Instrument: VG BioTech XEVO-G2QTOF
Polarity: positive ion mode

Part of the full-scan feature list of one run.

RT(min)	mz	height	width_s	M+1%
5.03	666.185	7.2e2	5	-
5.03	321.242	6.1e2	1	-
5.03	335.111	9.5e2	1	-
5.03	339.249	5.1e2	1	-
5.03	453.260	4.7e2	1	-
5.03	1251.313	9.6e2	3	-
5.03	662.244	9.3e2	2	35
5.03	646.271	8.7e2	1	-
5.03	175.148	8.1e2	4	-
5.03	334.108	4.7e2	1	-
5.04	307.263	1.0e3	3	-
5.04	201.163	1.4e3	3	-
5.04	610.154	8.5e2	6	-
5.04	321.248	7.8e2	2	-
5.04	1250.318	1.6e3	1	35
5.04	359.281	8.4e2	1	-
5.04	471.279	6.3e2	3	22
5.04	481.187	1.1e3	3	-
5.04	648.169	5.1e2	2	-
5.04	305.250	4.6e2	1	-
5.04	648.221	8.8e2	2	-
5.04	159.114	5.8e2	1	-
5.04	646.261	5.1e2	1	-
5.05	546.206	1.5e3	4	-
5.05	339.254	7.9e2	1	27
5.05	604.262	6.8e2	1	-
5.05	497.170	1.0e3	1	-
5.05	435.250	9.1e2	1	-
5.05	589.129	5.9e2	1	-
5.05	439.264	5.2e2	0	-
5.05	453.262	1.1e3	2	27
5.05	339.251	8.7e2	2	24
5.05	467.235	5.0e2	1	-
5.05	481.178	6.3e2	1	-
5.05	649.207	4.7e2	1	-
5.06	359.276	9.7e2	1	-
5.06	471.270	8.0e2	2	-
5.06	497.161	1.0e3	2	-
5.06	307.257	6.1e2	1	-
5.06	357.264	5.7e2	3	-
5.06	449.103	5.3e2	1	-
5.06	662.233	6.3e2	1	-
5.06	620.294	5.2e2	2	-
5.06	588.247	4.7e2	1	-
5.06	307.263	8.6e2	1	-
5.06	1169.368	9.4e2	1	-
5.07	321.242	7.9e2	3	-
5.07	610.141	6.0e2	2	-
5.07	249.149	1.5e3	3	-
5.07	604.254	7.7e2	2	-
5.07	209.150	6.2e2	1	-
5.07	439.244	5.0e2	1	-
5.07	620.277	4.9e2	1	-
5.07	633.281	4.6e2	1	-
5.07	481.183	6.5e2	1	-
5.07	1152.325	4.9e2	1	-
5.07	777.258	8.6e2	2	-
5.07	435.251	6.1e2	2	-
5.07	706.220	5.8e2	4	56
5.07	662.245	4.7e2	3	-
5.08	203.178	4.7e2	5	-
5.08	1249.328	5.4e2	1	-
5.08	335.116	7.6e2	1	-
5.08	690.225	4.8e2	1	-
5.08	306.636	8.8e2	2	-
5.08	164.038	6.3e2	3	-
5.08	485.253	1.2e3	2	-
5.08	749.299	5.6e2	2	36
5.09	439.249	5.5e2	1	40
5.09	749.288	5.2e2	3	39
5.09	457.195	4.5e2	1	-
5.09	725.373	1.5e3	2	-
5.09	449.232	1.0e3	2	-
5.09	292.637	9.3e2	2	-
5.09	441.299	6.5e2	2	-
5.09	457.206	6.2e2	2	-
5.09	449.108	4.9e2	1	-
5.09	614.193	5.6e2	1	-
5.10	306.632	7.5e2	1	-
5.10	726.380	6.0e2	2	-
5.10	1281.510	4.7e2	1	-
5.10	1244.412	7.8e2	1	-
5.10	560.272	5.8e2	3	-
5.10	636.228	5.3e2	1	-
5.11	1244.403	1.1e3	3	49
5.11	648.209	9.7e2	2	-
5.11	158.961	5.1e2	9	-
5.11	595.180	4.6e2	1	-
5.11	1280.483	1.3e3	1	58
5.11	636.214	7.1e2	2	27
5.11	485.263	5.2e2	1	22
5.11	1280.528	4.9e2	2	-
5.12	481.195	9.2e2	1	-
5.12	1259.904	6.0e2	2	-
5.12	1263.427	8.0e2	0	37
5.12	633.158	5.8e2	1	-
5.12	650.292	4.6e2	1	-
5.12	1245.407	7.1e2	1	-
5.13	636.223	8.3e2	1	-
5.13	321.244	5.0e2	3	-
